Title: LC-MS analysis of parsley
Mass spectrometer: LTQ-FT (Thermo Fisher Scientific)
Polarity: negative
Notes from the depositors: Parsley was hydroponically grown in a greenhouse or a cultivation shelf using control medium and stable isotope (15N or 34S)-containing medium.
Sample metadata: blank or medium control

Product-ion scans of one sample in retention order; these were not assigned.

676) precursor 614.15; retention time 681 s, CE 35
VERY STRONG (> 50 %): 529.90,568.46,591.13,595.90,599.67
STRONG (20–50 %): 435.78,523.97,526.55,569.75

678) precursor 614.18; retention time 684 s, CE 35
VERY STRONG (> 50 %): 346.96,361.84,599.63
STRONG (20–50 %): 513.22,568.81,570.60,591.42
MEDIUM (5–20 %): 523.83

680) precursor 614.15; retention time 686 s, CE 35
VERY STRONG (> 50 %): 523.98,567.79,595.92,605.91
STRONG (20–50 %): 414.95,570.60,590.77
MEDIUM (5–20 %): 479.77,526.29,555.83,583.92

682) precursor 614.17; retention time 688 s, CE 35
VERY STRONG (> 50 %): 567.70
MEDIUM (5–20 %): 524.05,544.73,591.36,595.64,597.02,605.75

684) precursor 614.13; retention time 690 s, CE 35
VERY STRONG (> 50 %): 568.02,605.14
STRONG (20–50 %): 539.56,570.74,594.85
MEDIUM (5–20 %): 469.74,571.47,574.52,586.81,591.59

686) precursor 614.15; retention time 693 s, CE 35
VERY STRONG (> 50 %): 467.90,523.83,552.72,568.02,585.89,595.79,605.01
STRONG (20–50 %): 477.75,524.74,568.98,578.90,596.66
MEDIUM (5–20 %): 603.88

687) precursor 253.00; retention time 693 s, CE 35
VERY STRONG (> 50 %): 207.05
WEAK (≤ 5 %): 208.87

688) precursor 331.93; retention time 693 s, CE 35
VERY STRONG (> 50 %): 285.88
MEDIUM (5–20 %): 286.52,287.73
WEAK (≤ 5 %): 239.06,241.56,309.02

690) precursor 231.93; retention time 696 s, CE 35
VERY STRONG (> 50 %): 187.88
MEDIUM (5–20 %): 185.84
WEAK (≤ 5 %): 144.06

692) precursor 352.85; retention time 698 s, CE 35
VERY STRONG (> 50 %): 262.90
STRONG (20–50 %): 264.93,307.09,308.96
MEDIUM (5–20 %): 190.99,317.41,335.07
WEAK (≤ 5 %): 218.88,280.74

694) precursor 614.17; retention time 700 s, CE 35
VERY STRONG (> 50 %): 567.91,607.63
MEDIUM (5–20 %): 467.91,504.94,568.88,570.70,585.69,595.65,597.09,599.84

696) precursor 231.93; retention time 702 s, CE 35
VERY STRONG (> 50 %): 187.95
MEDIUM (5–20 %): 143.88
WEAK (≤ 5 %): 159.74,185.96,213.38

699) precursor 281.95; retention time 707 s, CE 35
VERY STRONG (> 50 %): 235.96
MEDIUM (5–20 %): 237.83

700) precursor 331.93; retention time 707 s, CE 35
VERY STRONG (> 50 %): 286.04
MEDIUM (5–20 %): 239.95,295.85
WEAK (≤ 5 %): 200.14,311.83,313.91

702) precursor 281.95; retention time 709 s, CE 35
VERY STRONG (> 50 %): 235.91
WEAK (≤ 5 %): 238.12

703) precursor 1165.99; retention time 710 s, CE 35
VERY STRONG (> 50 %): 1006.07
MEDIUM (5–20 %): 906.11,1018.78

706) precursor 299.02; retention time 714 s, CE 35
VERY STRONG (> 50 %): 253.09
MEDIUM (5–20 %): 255.03

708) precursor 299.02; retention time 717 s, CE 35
VERY STRONG (> 50 %): 253.07
WEAK (≤ 5 %): 254.84

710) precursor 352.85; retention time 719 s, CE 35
VERY STRONG (> 50 %): 262.87,307.02,308.90
STRONG (20–50 %): 264.96
MEDIUM (5–20 %): 163.15,218.97,334.80,335.47
WEAK (≤ 5 %): 190.62,234.93,269.13,280.97,338.08,344.99,352.95

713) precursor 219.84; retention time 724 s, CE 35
VERY STRONG (> 50 %): 201.92,204.93
STRONG (20–50 %): 219.99
MEDIUM (5–20 %): 173.00,176.07,181.99,183.90,203.20
WEAK (≤ 5 %): 115.99,145.74,173.99

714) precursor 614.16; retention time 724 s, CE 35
VERY STRONG (> 50 %): 518.05,595.24,605.91
STRONG (20–50 %): 523.87,551.68,596.31
MEDIUM (5–20 %): 467.69,594.09,599.98,604.67

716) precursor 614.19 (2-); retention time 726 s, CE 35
VERY STRONG (> 50 %): 567.72,596.14,597.73,605.29
STRONG (20–50 %): 468.70,516.16,568.56,583.61
MEDIUM (5–20 %): 308.14,432.01,566.20,584.48

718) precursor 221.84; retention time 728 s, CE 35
VERY STRONG (> 50 %): 177.87,203.83,206.69
MEDIUM (5–20 %): 161.85,176.04,183.93,185.92,192.16,205.25,222.05
WEAK (≤ 5 %): 145.13,191.08,192.79

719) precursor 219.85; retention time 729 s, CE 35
VERY STRONG (> 50 %): 201.79,204.74
MEDIUM (5–20 %): 176.10,183.88,219.83
WEAK (≤ 5 %): 173.14,174.04

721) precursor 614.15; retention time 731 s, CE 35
VERY STRONG (> 50 %): 523.80,569.96,570.74
STRONG (20–50 %): 522.63,568.87,591.39
MEDIUM (5–20 %): 333.88,595.81

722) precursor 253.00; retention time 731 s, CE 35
VERY STRONG (> 50 %): 207.06
MEDIUM (5–20 %): 209.03

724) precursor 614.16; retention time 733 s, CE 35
VERY STRONG (> 50 %): 203.23,526.05,596.33,605.73
STRONG (20–50 %): 502.91,515.61,567.99,569.66,578.19,594.70
MEDIUM (5–20 %): 570.66

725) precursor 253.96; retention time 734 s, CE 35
VERY STRONG (> 50 %): 208.07,217.95,235.87
STRONG (20–50 %): 207.26,215.98
MEDIUM (5–20 %): 211.23,226.34,238.86
WEAK (≤ 5 %): 209.99,225.16

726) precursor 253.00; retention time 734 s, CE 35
VERY STRONG (> 50 %): 206.98
WEAK (≤ 5 %): 208.92,235.09

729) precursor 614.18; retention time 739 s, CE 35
VERY STRONG (> 50 %): 464.04,469.06,595.74
STRONG (20–50 %): 467.85,560.71
MEDIUM (5–20 %): 540.95

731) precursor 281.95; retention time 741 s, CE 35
VERY STRONG (> 50 %): 235.96
WEAK (≤ 5 %): 238.01,263.92

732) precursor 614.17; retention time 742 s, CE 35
VERY STRONG (> 50 %): 550.13,568.84,595.69,608.84
STRONG (20–50 %): 468.16,540.74
MEDIUM (5–20 %): 446.62,479.83,578.56

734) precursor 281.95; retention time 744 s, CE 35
VERY STRONG (> 50 %): 235.97
MEDIUM (5–20 %): 237.62
WEAK (≤ 5 %): 263.76

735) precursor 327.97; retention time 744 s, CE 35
VERY STRONG (> 50 %): 282.08
STRONG (20–50 %): 235.91,283.89
MEDIUM (5–20 %): 217.04,231.97,281.45,309.85
WEAK (≤ 5 %): 199.18,265.90,280.08,284.78

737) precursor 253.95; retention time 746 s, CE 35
VERY STRONG (> 50 %): 208.04,217.88,235.89
STRONG (20–50 %): 207.03
MEDIUM (5–20 %): 124.88,216.04,238.92
WEAK (≤ 5 %): 118.95,209.18,210.11,226.28

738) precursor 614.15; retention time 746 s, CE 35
VERY STRONG (> 50 %): 590.77,600.79
STRONG (20–50 %): 538.14,570.73
MEDIUM (5–20 %): 210.28,482.09,549.73,566.78,575.81

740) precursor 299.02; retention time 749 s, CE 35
VERY STRONG (> 50 %): 252.97
WEAK (≤ 5 %): 255.07,280.92

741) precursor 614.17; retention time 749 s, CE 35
VERY STRONG (> 50 %): 467.94,527.78,539.75,568.07,604.86
STRONG (20–50 %): 530.71,549.85,567.00,569.77,577.42,585.92
MEDIUM (5–20 %): 570.95

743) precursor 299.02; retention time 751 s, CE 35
VERY STRONG (> 50 %): 252.99
WEAK (≤ 5 %): 255.20,281.21

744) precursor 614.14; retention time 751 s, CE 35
VERY STRONG (> 50 %): 560.51,567.69,595.89
STRONG (20–50 %): 525.73,545.76,599.05
MEDIUM (5–20 %): 529.69,569.92,571.01,596.66,606.18

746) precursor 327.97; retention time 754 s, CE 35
VERY STRONG (> 50 %): 281.95
STRONG (20–50 %): 235.82
MEDIUM (5–20 %): 283.97,299.23,310.07,311.08
WEAK (≤ 5 %): 165.89,181.95,259.95,284.79,292.13

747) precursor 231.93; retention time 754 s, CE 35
VERY STRONG (> 50 %): 187.94
WEAK (≤ 5 %): 185.95

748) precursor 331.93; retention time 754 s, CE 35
VERY STRONG (> 50 %): 285.88
WEAK (≤ 5 %): 218.13,235.95,240.05,287.92,288.91,313.07

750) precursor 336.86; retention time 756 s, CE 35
VERY STRONG (> 50 %): 191.00,290.97,292.94
MEDIUM (5–20 %): 146.95,300.96,303.09
WEAK (≤ 5 %): 141.81,251.09,268.95,283.23,321.30

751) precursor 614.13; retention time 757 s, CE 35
VERY STRONG (> 50 %): 518.04,541.00,567.50,568.33
STRONG (20–50 %): 595.94
MEDIUM (5–20 %): 396.42,596.81

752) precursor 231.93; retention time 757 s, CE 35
VERY STRONG (> 50 %): 187.88
WEAK (≤ 5 %): 144.15,185.43

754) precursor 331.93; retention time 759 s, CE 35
VERY STRONG (> 50 %): 286.01
WEAK (≤ 5 %): 239.85,259.09,268.25,277.16,314.12

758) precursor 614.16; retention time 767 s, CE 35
VERY STRONG (> 50 %): 570.87,590.87,604.66
STRONG (20–50 %): 485.84,546.00,558.72,586.76,595.67,614.13
MEDIUM (5–20 %): 477.67,523.71,592.32,597.04

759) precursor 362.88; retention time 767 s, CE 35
VERY STRONG (> 50 %): 344.84
STRONG (20–50 %): 316.98
MEDIUM (5–20 %): 210.71,319.93,354.10
WEAK (≤ 5 %): 301.20,305.11,347.96

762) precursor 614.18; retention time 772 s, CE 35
VERY STRONG (> 50 %): 523.77,567.62,594.22,596.16
STRONG (20–50 %): 369.31,552.93,581.71,604.81,607.84
MEDIUM (5–20 %): 524.73,525.82,545.76,583.35,592.24
WEAK (≤ 5 %): 585.76

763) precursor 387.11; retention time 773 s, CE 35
VERY STRONG (> 50 %): 341.17
WEAK (≤ 5 %): 307.04,376.41,378.07

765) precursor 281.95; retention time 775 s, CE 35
VERY STRONG (> 50 %): 235.88
WEAK (≤ 5 %): 238.06,253.99,263.84

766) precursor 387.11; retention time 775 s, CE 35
VERY STRONG (> 50 %): 341.16
MEDIUM (5–20 %): 369.01

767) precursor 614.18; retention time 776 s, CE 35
VERY STRONG (> 50 %): 553.34,562.64,567.92,595.95
STRONG (20–50 %): 523.85,578.54,612.22
MEDIUM (5–20 %): 569.71,605.39

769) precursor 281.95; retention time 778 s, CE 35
VERY STRONG (> 50 %): 235.98
MEDIUM (5–20 %): 245.87
WEAK (≤ 5 %): 210.11,220.14,237.96,254.02

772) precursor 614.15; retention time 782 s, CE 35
VERY STRONG (> 50 %): 569.39,583.89,595.75
STRONG (20–50 %): 468.51,524.91,526.67,596.72
MEDIUM (5–20 %): 467.45,552.73,568.74,591.46

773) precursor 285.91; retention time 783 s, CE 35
VERY STRONG (> 50 %): 239.89
WEAK (≤ 5 %): 239.28,241.87,267.90,277.41

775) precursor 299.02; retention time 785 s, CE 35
VERY STRONG (> 50 %): 253.01
WEAK (≤ 5 %): 227.02,255.01,271.09,281.19

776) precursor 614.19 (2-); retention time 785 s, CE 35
VERY STRONG (> 50 %): 567.83,569.86,590.97
STRONG (20–50 %): 523.73,604.97
MEDIUM (5–20 %): 547.00,548.81

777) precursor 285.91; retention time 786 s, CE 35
VERY STRONG (> 50 %): 239.95
WEAK (≤ 5 %): 187.17,241.96,267.40,268.07,270.36

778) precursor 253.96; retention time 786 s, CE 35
VERY STRONG (> 50 %): 207.01,207.98,217.82,235.95
MEDIUM (5–20 %): 192.04,209.77,211.26,216.12,224.12,225.82,238.98
WEAK (≤ 5 %): 154.11,180.92,221.99

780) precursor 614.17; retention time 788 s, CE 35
VERY STRONG (> 50 %): 595.83
STRONG (20–50 %): 567.86
MEDIUM (5–20 %): 305.81,321.20,545.99,570.79,614.17

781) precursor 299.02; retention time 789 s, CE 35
VERY STRONG (> 50 %): 253.10
WEAK (≤ 5 %): 255.02

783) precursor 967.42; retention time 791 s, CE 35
VERY STRONG (> 50 %): 946.96,951.84
STRONG (20–50 %): 877.47,921.55

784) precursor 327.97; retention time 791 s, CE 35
VERY STRONG (> 50 %): 281.96
STRONG (20–50 %): 283.91
MEDIUM (5–20 %): 235.87,243.07,284.97,299.72,309.98
WEAK (≤ 5 %): 198.05,310.90

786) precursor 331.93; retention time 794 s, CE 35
VERY STRONG (> 50 %): 285.90
MEDIUM (5–20 %): 295.68,313.91
WEAK (≤ 5 %): 217.84,242.05,303.87

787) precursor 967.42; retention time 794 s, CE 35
VERY STRONG (> 50 %): 807.19,923.02
STRONG (20–50 %): 883.83
MEDIUM (5–20 %): 806.55

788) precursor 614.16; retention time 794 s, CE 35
VERY STRONG (> 50 %): 591.13,606.00
STRONG (20–50 %): 560.12,565.75,568.68,595.21
MEDIUM (5–20 %): 525.57,546.99,569.72,586.64,597.98
WEAK (≤ 5 %): 546.04,553.05,567.58

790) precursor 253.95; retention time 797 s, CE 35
VERY STRONG (> 50 %): 208.00,217.84,235.91
MEDIUM (5–20 %): 207.10,210.19,224.11,245.00
WEAK (≤ 5 %): 117.14,209.00,214.06,254.00

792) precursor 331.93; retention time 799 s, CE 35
VERY STRONG (> 50 %): 285.96
MEDIUM (5–20 %): 239.79
WEAK (≤ 5 %): 203.45,226.04,235.87,303.67,305.03

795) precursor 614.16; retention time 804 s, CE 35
VERY STRONG (> 50 %): 468.04,511.88,525.80,540.84,567.87,569.21,575.28,596.90

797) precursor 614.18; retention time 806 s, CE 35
VERY STRONG (> 50 %): 567.80,570.13,596.04
STRONG (20–50 %): 306.02,546.91,560.67,568.89,584.03,598.79,604.79
MEDIUM (5–20 %): 570.90,578.66,591.44

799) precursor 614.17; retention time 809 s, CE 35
VERY STRONG (> 50 %): 605.28
STRONG (20–50 %): 525.27,568.48,600.03,601.64
MEDIUM (5–20 %): 400.92,467.62,481.62,526.09,551.82,567.80,578.16,596.63

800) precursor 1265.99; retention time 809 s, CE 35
VERY STRONG (> 50 %): 1005.86,1106.06,1236.73
